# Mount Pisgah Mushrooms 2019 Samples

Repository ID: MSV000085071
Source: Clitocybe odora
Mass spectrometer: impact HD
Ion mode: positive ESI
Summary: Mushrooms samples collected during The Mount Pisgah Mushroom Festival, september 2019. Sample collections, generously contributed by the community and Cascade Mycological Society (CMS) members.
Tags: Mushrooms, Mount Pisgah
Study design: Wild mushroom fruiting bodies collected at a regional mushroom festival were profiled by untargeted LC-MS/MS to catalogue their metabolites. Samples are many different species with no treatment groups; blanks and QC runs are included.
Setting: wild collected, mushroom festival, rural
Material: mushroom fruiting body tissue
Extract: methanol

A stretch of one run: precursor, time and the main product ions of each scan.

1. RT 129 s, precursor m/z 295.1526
86.067:2 91.025:15 92.027:1 118.039:1 119.023:21 120.027:2 120.053:2 121.039:1 132.055:2 136.051:100 137.055:7 153.115:1

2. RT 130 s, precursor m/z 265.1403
70.033:2 72.049:53 73.052:2 84.998:15 103.026:7 105.006:4 107.023:2 116.044:6 120.055:100 121.058:9 131.026:3 166.064:17 167.067:2 207.048:2

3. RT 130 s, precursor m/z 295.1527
86.066:2 91.025:15 92.028:2 107.021:1 118.039:1 119.023:22 120.027:1 120.054:3 121.039:2 132.056:3 136.051:100 137.054:9 153.117:2 293.136:2

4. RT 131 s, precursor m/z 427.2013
120.054:10 150.068:74 151.072:10 166.065:14 180.081:17 182.096:14 198.094:33 216.105:79 217.109:12 244.080:20 343.155:100 344.157:29 373.166:16 391.178:22

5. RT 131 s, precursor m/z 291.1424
72.013:17 86.067:11 88.011:5 91.025:13 110.043:6 119.022:12 120.053:5 129.078:8 132.041:100 136.051:61 144.077:5 231.115:5 245.132:5 275.126:6

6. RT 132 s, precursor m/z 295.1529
86.066:2 91.025:14 118.040:2 119.023:19 120.026:2 120.054:7 121.039:2 121.056:1 132.056:6 136.051:100 137.054:8 153.115:5 178.064:1 181.112:3

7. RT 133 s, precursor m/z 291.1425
72.012:30 84.015:8 86.067:19 91.026:14 114.028:13 119.022:14 120.055:9 129.075:8 130.079:8 132.041:100 132.077:10 136.052:37 144.077:12 175.095:8

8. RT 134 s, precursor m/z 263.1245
70.033:3 72.049:5 84.050:2 84.998:100 86.067:3 103.026:9 105.006:28 116.044:14 120.055:85 121.058:8 123.019:4 144.078:9 207.047:12 261.109:3

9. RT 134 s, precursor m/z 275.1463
70.033:15 84.052:13 86.066:25 91.024:19 103.026:12 110.045:21 116.045:100 117.046:10 120.057:22 127.061:15 129.078:15 132.057:14 170.039:34 175.097:12

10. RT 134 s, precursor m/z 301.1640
70.032:2 84.051:3 86.066:18 98.068:9 102.027:12 110.043:3 116.043:6 141.077:2 155.096:3 157.111:8 158.095:100 159.098:6 201.105:2 239.084:2

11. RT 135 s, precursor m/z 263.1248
70.033:6 77.007:3 84.051:2 84.998:91 103.026:11 105.006:28 116.044:26 117.047:2 120.055:100 121.058:8 123.018:6 129.053:3 144.078:9 207.047:10

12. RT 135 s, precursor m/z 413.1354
70.033:6 86.066:5 110.043:5 116.045:4 120.039:3 136.037:100 137.040:7 162.019:68 163.022:9 182.073:4 187.089:4 229.137:13 230.122:3 281.086:32

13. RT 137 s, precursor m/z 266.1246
84.050:3 84.998:100 86.002:6 103.026:3 105.006:28 106.009:3 116.043:4 120.055:14 121.058:12 123.019:3 144.079:9 207.047:8 222.143:5 266.125:6

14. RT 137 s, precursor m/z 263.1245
70.033:6 84.998:25 86.066:3 93.040:2 103.026:11 105.006:6 110.044:2 116.044:27 117.047:1 120.055:100 121.058:8 123.017:1 144.079:3 207.047:2

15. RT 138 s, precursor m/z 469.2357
86.066:13 110.044:100 114.074:9 116.044:11 129.078:10 136.053:12 156.056:15 209.086:11 229.140:13 251.139:9 269.147:38 310.138:13 338.134:13 469.233:26

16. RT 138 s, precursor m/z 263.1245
70.033:8 84.998:5 86.067:3 91.025:1 93.041:2 103.027:13 104.030:1 105.007:1 110.043:1 116.044:28 117.047:2 120.055:100 121.058:9 129.076:1

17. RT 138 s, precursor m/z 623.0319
289.931:4 331.944:9 351.951:7 393.964:16 395.960:4 413.969:10 415.966:8 455.982:15 475.989:14 477.985:27 540.004:79 541.005:7 558.014:22 623.031:100

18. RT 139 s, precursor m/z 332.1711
86.066:11 128.046:19 144.079:49 146.058:13 156.043:41 168.117:16 173.108:21 174.055:100 187.087:12 187.123:11 209.110:36 255.120:18 287.147:11 314.159:23

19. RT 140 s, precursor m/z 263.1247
70.033:7 84.998:1 86.066:1 91.025:1 93.041:2 103.026:13 104.029:2 116.044:24 117.047:1 120.055:100 121.058:7

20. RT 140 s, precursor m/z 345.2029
72.049:21 86.066:34 110.044:14 127.061:50 132.077:25 141.078:89 152.049:21 156.079:17 169.076:48 183.093:14 186.103:100 201.105:42 259.126:18 272.161:24

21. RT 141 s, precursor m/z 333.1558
86.066:10 101.044:9 110.044:8 116.008:13 128.046:14 128.082:8 146.036:6 146.057:18 156.044:12 173.108:45 174.055:100 174.110:6 175.059:7 187.124:15

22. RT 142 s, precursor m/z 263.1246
70.033:6 91.025:1 93.041:2 103.026:11 104.030:1 116.044:24 117.047:1 120.055:100 121.058:9 216.094:1

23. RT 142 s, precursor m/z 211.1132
103.028:11 106.038:13 121.013:11 132.043:10 133.051:62 134.058:68 135.062:11 138.032:12 147.068:18 159.069:27 175.102:100 176.106:20 193.115:92 194.115:11

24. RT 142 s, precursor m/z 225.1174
80.019:31 93.999:14 94.036:11 105.017:23 114.076:12 120.054:26 122.070:100 124.014:25 137.046:11 147.068:21 164.097:20 181.125:23 190.082:11 225.119:11

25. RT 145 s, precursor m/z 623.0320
289.930:7 331.944:9 351.951:6 393.963:18 413.969:11 415.966:13 455.984:17 457.979:5 475.990:18 477.984:31 540.004:86 541.006:10 558.016:28 623.032:100

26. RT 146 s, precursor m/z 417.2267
70.032:53 86.067:100 102.028:47 110.044:70 116.044:67 120.054:39 129.078:44 132.077:38 133.025:41 141.041:41 157.074:30 158.070:33 159.059:32 276.130:40

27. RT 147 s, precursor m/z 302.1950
70.032:20 72.049:26 86.067:45 110.045:29 129.077:18 132.077:27 143.061:18 143.095:22 145.040:16 146.037:38 157.111:22 185.112:26 187.055:15 188.051:100

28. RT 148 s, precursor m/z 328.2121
70.033:33 72.049:4 86.066:15 110.044:5 112.012:7 132.055:6 154.100:6 169.112:9 183.129:8 215.121:100 216.125:11 220.079:6 229.138:52 230.141:4

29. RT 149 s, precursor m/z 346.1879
72.049:30 86.066:83 127.061:21 132.078:22 141.079:24 152.047:20 169.076:29 183.093:28 187.087:65 188.072:20 198.057:20 201.105:100 212.075:25 233.097:21

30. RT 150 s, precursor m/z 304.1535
72.049:13 86.066:5 118.039:5 130.040:16 132.056:44 142.042:9 144.057:38 146.037:43 159.069:93 160.072:10 170.039:22 188.051:100 189.054:11 205.079:9

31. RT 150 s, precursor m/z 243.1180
84.014:33 86.067:59 87.069:3 91.024:2 132.077:13 144.056:2 149.047:2 168.058:4 185.087:100 186.091:9 197.109:3 199.102:3 227.101:13 228.104:2

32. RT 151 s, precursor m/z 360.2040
72.049:20 84.014:25 86.066:100 102.027:29 118.060:32 140.047:20 183.093:76 197.109:40 201.105:24 215.121:41 229.102:56 242.135:19 243.117:38 297.131:24

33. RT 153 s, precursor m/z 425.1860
116.044:23 120.054:25 171.059:10 198.072:25 228.086:12 246.097:21 263.124:18 264.109:100 265.113:16 341.140:83 342.143:14 389.162:51 390.166:11 407.176:9

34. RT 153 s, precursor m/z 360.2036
72.049:57 84.014:29 86.067:89 102.027:56 132.077:64 183.093:53 184.041:37 197.109:81 201.105:100 202.052:39 215.121:36 229.102:58 243.117:95 297.131:32

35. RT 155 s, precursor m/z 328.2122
70.033:26 86.066:10 98.031:2 110.044:3 120.055:3 129.077:3 152.011:8 169.112:10 183.129:6 211.127:2 215.121:100 216.124:10 266.136:2 326.197:2

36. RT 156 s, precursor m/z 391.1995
70.033:6 84.050:24 86.066:9 103.011:7 117.028:26 120.054:9 130.061:100 131.065:8 201.105:6 214.090:17 232.101:86 233.105:7 246.117:7 279.120:10

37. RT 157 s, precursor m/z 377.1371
86.066:6 110.044:8 116.044:6 120.055:20 129.076:6 141.079:7 169.075:6 172.066:18 186.104:12 200.062:8 216.059:13 243.072:100 244.075:13 377.138:22

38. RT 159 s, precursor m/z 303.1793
84.050:26 110.044:10 114.028:6 130.040:8 132.056:21 142.061:6 143.095:8 144.078:100 145.082:8 159.070:52 160.072:8 170.039:9 266.172:6 301.212:5

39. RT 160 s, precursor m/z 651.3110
86.066:12 110.044:56 229.137:10 269.146:48 279.122:11 279.156:19 474.208:10 492.217:41 520.216:36 521.217:10 538.225:13 633.296:9 649.321:14 651.310:100

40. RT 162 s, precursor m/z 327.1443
72.049:22 84.051:17 86.067:33 110.045:25 120.054:16 168.116:31 185.144:20 219.095:25 237.107:59 265.104:33 265.140:16 281.137:21 283.116:100 327.144:53

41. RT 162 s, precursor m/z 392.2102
70.034:33 86.066:27 110.045:29 116.044:19 120.054:79 129.078:24 130.027:20 136.050:100 144.079:18 166.065:25 229.139:81 233.112:20 243.116:25 262.153:69

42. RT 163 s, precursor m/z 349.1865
70.033:36 71.018:33 84.052:53 86.066:60 110.044:60 112.049:27 120.055:100 129.078:51 130.040:27 130.061:54 187.125:39 190.089:75 219.116:50 331.156:54

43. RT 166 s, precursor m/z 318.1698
86.066:37 118.039:4 120.055:3 130.040:3 132.056:4 132.077:3 144.057:8 146.036:34 157.111:6 159.070:10 170.039:4 188.051:100 189.055:11 205.079:10

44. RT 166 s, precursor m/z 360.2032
70.033:23 86.066:81 120.055:44 132.077:20 141.078:26 156.079:26 166.065:20 183.092:24 187.088:14 201.104:100 215.121:61 229.102:13 247.113:15 263.125:14

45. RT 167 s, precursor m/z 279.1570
86.067:48 87.069:2 91.025:3 103.027:9 110.044:3 120.055:100 121.059:8 131.023:4 132.056:2 149.047:10 166.065:9 167.061:11 195.137:3 277.178:3

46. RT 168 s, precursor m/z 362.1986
70.033:28 86.067:39 116.045:7 120.055:68 130.040:7 132.077:12 183.094:10 201.104:44 204.058:16 215.121:100 216.125:10 217.115:7 247.113:7 360.223:8

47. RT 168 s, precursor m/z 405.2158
84.998:12 86.066:19 98.068:16 110.044:10 117.028:100 120.054:20 144.079:86 145.082:8 196.125:8 228.106:15 246.118:77 247.120:8 260.134:36 261.140:8

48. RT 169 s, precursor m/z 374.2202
84.014:14 86.067:100 102.028:20 120.054:16 129.041:8 132.077:41 143.095:10 157.111:11 170.096:7 186.045:7 197.109:70 198.112:10 215.121:62 243.118:67

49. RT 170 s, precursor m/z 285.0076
65.005:3 80.019:3 92.020:66 93.024:4 108.017:100 109.021:6 110.033:8 120.032:2 129.992:11 155.989:77 156.992:4 157.987:2 265.176:3 283.189:4

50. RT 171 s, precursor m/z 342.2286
70.033:24 72.049:4 86.067:33 132.078:5 168.117:5 179.097:7 183.129:12 185.145:14 211.127:5 229.138:100 230.140:12 231.151:4 249.145:7 291.158:7

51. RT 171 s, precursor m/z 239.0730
94.996:22 96.040:12 105.041:13 109.050:12 113.008:13 120.055:21 121.039:62 122.042:73 132.055:17 170.039:27 193.149:16 221.147:70 222.151:9 237.151:100

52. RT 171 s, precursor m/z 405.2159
84.999:6 86.067:12 98.069:11 117.028:39 120.055:11 130.040:7 132.056:7 144.078:100 145.082:10 159.069:20 228.106:15 246.118:74 247.122:8 260.135:8

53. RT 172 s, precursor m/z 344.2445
70.033:26 72.049:26 86.066:100 95.031:8 120.054:7 132.077:9 183.093:6 183.129:11 185.145:63 186.146:7 213.141:8 229.138:65 230.141:8 231.155:15

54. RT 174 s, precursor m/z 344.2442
70.033:15 72.049:24 86.066:100 95.031:13 113.045:7 132.077:11 168.117:18 183.094:9 185.078:7 185.145:45 199.162:17 229.138:8 245.170:9 301.231:7

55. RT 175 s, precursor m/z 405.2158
84.051:9 84.998:10 86.066:18 99.016:12 117.028:100 120.055:21 127.061:11 130.061:22 132.056:8 159.069:24 171.127:7 188.051:16 246.118:41 287.127:8

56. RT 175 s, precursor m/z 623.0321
215.123:5 331.944:7 351.951:6 393.964:13 413.970:9 415.967:10 455.982:12 457.977:5 475.988:16 477.985:28 540.005:74 541.003:9 558.015:25 623.032:100

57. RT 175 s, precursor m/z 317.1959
86.067:5 98.068:16 102.027:3 120.055:4 130.040:6 132.056:10 144.058:11 156.079:3 158.095:100 159.070:28 159.099:8 160.071:4 170.039:7 228.095:3

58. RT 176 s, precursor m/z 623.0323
229.139:8 331.943:8 351.951:4 393.963:13 413.970:8 415.968:8 455.982:13 457.981:4 475.989:15 477.985:26 540.004:72 541.007:8 558.017:18 623.032:100

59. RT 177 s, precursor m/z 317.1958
90.025:4 98.068:14 102.027:4 116.044:2 130.040:5 132.056:13 142.041:3 144.057:11 158.095:100 159.070:28 159.098:8 160.055:2 160.072:3 170.039:6

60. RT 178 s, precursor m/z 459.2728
70.033:37 86.067:100 116.044:51 120.055:48 159.069:59 183.093:40 187.087:55 197.109:39 200.121:53 201.105:98 229.102:63 229.137:79 244.093:42 263.124:37

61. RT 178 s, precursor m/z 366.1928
86.066:29 110.044:30 120.055:100 125.999:27 127.006:21 162.071:22 173.108:49 185.077:58 191.100:25 192.083:38 209.111:54 231.134:24 277.180:21 303.161:21

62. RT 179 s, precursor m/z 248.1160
67.021:3 75.990:4 88.977:11 97.072:5 99.052:3 104.973:4 109.074:14 127.086:6 159.062:100 160.064:7 161.059:3 161.076:3 202.066:3 232.154:5

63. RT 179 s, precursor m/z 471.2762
70.033:26 86.067:65 132.076:23 159.070:25 197.109:40 199.089:36 201.106:28 215.122:74 227.087:32 229.138:100 243.118:77 358.189:36 468.230:25 471.279:25

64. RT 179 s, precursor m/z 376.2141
70.033:19 72.049:10 86.067:39 120.055:100 132.055:8 159.069:8 166.064:8 183.128:6 185.145:26 217.115:11 218.076:8 219.131:7 229.138:85 230.142:9

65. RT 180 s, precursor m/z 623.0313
229.139:5 331.944:7 351.949:6 353.947:4 393.964:13 413.969:9 415.964:8 455.983:13 475.990:14 477.985:24 540.003:70 541.009:8 558.014:21 623.031:100

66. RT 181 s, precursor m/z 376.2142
70.033:33 86.066:20 120.055:100 121.058:6 183.129:10 186.094:11 202.104:6 217.116:9 229.138:81 230.140:8 233.148:7 245.112:5 263.124:48 264.129:7

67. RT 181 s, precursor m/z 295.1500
105.043:27 120.054:93 130.041:14 132.055:28 165.081:25 183.093:34 188.124:100 234.132:95 235.134:29 248.150:26 261.144:13 279.157:39 279.195:14 295.147:14

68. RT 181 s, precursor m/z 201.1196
91.025:7 93.040:2 107.057:2 117.031:4 118.039:26 130.044:3 145.054:7 157.052:10 158.062:100 159.066:9 171.070:5 188.125:7 189.132:5 201.121:50

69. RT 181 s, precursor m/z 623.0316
289.930:4 331.944:6 351.950:4 393.964:14 413.972:8 415.967:8 455.984:11 457.977:4 475.989:12 477.985:23 540.004:68 541.008:7 558.015:21 623.032:100

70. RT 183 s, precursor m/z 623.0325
229.138:6 289.931:5 331.943:7 393.964:17 413.970:9 415.966:8 455.983:15 457.980:5 475.989:15 477.985:30 540.005:79 541.007:10 558.015:23 623.032:100

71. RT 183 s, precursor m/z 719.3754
136.051:17 185.076:16 209.063:28 229.139:27 230.078:16 235.100:21 269.145:16 366.201:28 531.290:100 532.293:37 533.305:39 716.366:16 717.365:26 719.374:67

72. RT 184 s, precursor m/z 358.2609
72.050:9 84.050:7 86.066:100 120.054:11 130.062:8 132.076:12 142.099:10 182.026:7 199.161:49 200.167:7 202.125:38 245.170:8 281.175:15 313.198:8

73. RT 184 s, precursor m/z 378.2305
70.032:18 86.067:21 103.026:11 120.055:100 121.060:11 136.052:10 159.064:11 185.144:16 204.122:10 217.116:12 219.132:20 229.138:59 303.140:11 317.174:11

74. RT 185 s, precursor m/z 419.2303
84.999:12 86.066:9 98.068:7 99.016:5 117.028:100 118.032:6 120.054:6 130.040:10 144.078:19 159.070:24 170.039:5 242.121:6 260.135:44 261.138:5

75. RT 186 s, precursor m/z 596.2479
130.024:29 159.062:83 179.029:21 187.088:19 202.108:16 208.042:100 226.055:17 238.056:56 256.067:24 274.079:20 277.104:16 287.130:32 305.141:19 512.203:36

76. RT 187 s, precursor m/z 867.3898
159.062:26 162.000:9 179.028:30 202.108:18 287.129:68 288.126:16 305.141:51 306.145:10 359.156:26 360.158:8 434.189:100 435.195:22 436.194:9 456.171:7

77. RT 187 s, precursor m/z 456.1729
70.033:14 86.066:17 117.028:100 132.056:15 144.078:32 159.070:39 229.137:30 242.075:17 260.132:62 261.139:19 299.115:17 327.125:41 411.151:21 456.169:43

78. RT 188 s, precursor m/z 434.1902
75.991:8 86.066:8 99.052:6 120.055:8 127.087:17 130.025:6 159.062:100 160.065:15 162.000:23 179.028:23 202.107:13 233.044:9 287.129:20 359.155:10

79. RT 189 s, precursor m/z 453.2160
86.067:52 110.044:37 120.055:54 144.078:35 166.065:34 173.111:32 199.091:42 199.159:32 217.102:43 229.138:100 245.104:42 263.120:28 436.237:36 451.247:33

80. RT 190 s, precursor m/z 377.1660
84.014:9 86.066:8 109.074:7 120.056:5 122.002:17 127.086:14 130.025:9 142.008:6 156.116:5 159.061:100 160.065:8 185.078:7 188.018:9 216.142:27

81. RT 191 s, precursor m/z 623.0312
331.942:9 351.949:5 393.964:11 413.969:11 415.967:9 455.982:16 457.977:4 475.990:15 477.983:29 538.300:9 540.004:76 541.008:8 558.012:24 623.032:100

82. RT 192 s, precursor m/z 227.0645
122.058:3 140.025:17 141.029:2 167.039:100 168.043:10 179.133:1 185.051:63 186.054:5 195.038:2 207.130:3 207.167:6 213.049:4 225.178:4 227.063:2

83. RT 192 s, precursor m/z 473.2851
86.067:34 120.055:54 128.046:36 136.051:22 139.087:30 151.089:39 159.070:35 185.077:36 197.111:27 229.137:25 263.125:25 265.143:22 293.198:100 294.201:29

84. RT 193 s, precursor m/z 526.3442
95.031:10 113.045:15 120.055:4 229.138:5 405.267:3 423.279:100 424.283:21 425.284:4 482.355:80 483.358:22 484.359:3 523.253:3 524.268:3 526.342:3

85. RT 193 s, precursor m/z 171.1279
67.021:9 72.012:100 73.017:11 83.055:22 84.929:7 89.041:38 98.974:13 105.040:7 111.017:9 115.025:7 124.056:6 141.046:12 156.073:7 171.129:18

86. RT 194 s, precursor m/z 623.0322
331.945:9 351.950:7 393.963:15 413.971:10 415.966:11 455.982:15 457.979:5 475.990:16 477.985:29 478.980:4 540.003:75 541.009:8 558.015:24 623.032:100

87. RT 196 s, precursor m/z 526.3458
95.031:13 113.044:14 198.104:5 293.199:4 405.268:24 406.271:6 423.279:100 424.282:25 425.284:4 464.343:7 480.339:5 482.354:88 483.358:26 484.360:5

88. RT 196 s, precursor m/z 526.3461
95.031:16 113.044:19 229.139:5 293.198:5 405.267:16 406.272:4 421.264:11 423.279:100 424.282:25 464.344:5 480.336:8 482.355:84 483.357:26 484.360:4

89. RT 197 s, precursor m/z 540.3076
120.054:7 127.007:14 145.020:9 185.079:5 229.138:5 419.230:9 437.241:90 438.243:23 439.243:9 496.316:100 497.320:33 498.325:11 538.312:4 540.312:5

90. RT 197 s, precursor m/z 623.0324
331.943:6 351.949:6 393.964:14 395.962:4 413.969:11 415.964:8 455.983:14 457.979:4 475.990:13 477.985:28 540.004:78 541.009:7 558.016:25 623.031:100

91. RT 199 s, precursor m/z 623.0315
289.929:4 331.945:8 351.951:6 393.965:14 413.971:9 415.966:10 455.984:13 475.990:15 477.984:28 540.005:72 541.005:6 558.017:22 623.032:100
